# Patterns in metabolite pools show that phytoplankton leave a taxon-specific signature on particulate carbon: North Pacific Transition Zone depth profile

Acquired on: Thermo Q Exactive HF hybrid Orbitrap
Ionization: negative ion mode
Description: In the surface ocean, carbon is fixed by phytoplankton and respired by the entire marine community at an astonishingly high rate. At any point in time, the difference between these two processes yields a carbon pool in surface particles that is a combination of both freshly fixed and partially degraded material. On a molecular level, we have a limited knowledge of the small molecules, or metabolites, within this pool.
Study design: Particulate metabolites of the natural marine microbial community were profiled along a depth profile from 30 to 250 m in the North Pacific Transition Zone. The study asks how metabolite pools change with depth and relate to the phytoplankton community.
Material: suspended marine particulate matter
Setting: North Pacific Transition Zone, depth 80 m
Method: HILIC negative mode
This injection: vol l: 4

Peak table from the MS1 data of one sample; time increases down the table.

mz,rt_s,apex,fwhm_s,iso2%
81.045,191,1.8e5,99,-
238.128,191,1.3e5,6,-
293.177,191,1.1e5,12,-
97.040,191,1.1e5,10,-
61.009,192,2.1e5,19,-
227.551,193,2.1e5,11,-
137.940,194,1.4e5,80,-
143.071,194,1.3e5,14,-
116.906,194,8.5e4,17,-
60.957,195,2.6e5,5,-
158.008,195,2.0e5,26,-
166.993,195,8.7e4,5,-
381.204,196,2.6e5,91,-
120.056,196,1.3e5,8,-
99.019,196,1.0e5,12,-
560.877,196,2.4e5,45,-
169.833,196,1.1e5,15,-
134.864,196,9.2e4,10,-
171.066,197,1.7e5,46,-
127.896,197,1.2e5,21,-
125.899,198,2.9e5,15,-
303.766,199,1.4e5,9,-
437.803,199,1.3e5,6,-
214.833,200,4.0e5,15,-
428.838,200,3.5e5,11,-
130.930,200,2.2e5,12,-
213.073,200,1.3e5,48,-
435.805,200,1.2e5,5,-
102.055,200,1.2e5,9,-
207.865,200,1.2e5,10,-
226.054,200,1.2e5,11,-
196.910,201,3.7e5,9,-
426.839,201,3.6e5,15,-
346.872,201,2.5e5,25,-
348.870,201,2.0e5,38,-
126.904,201,1.1e5,10,-
212.835,202,3.9e5,16,-
216.830,202,2.1e5,6,-
79.956,202,1.3e5,12,-
138.019,202,8.6e4,7,-
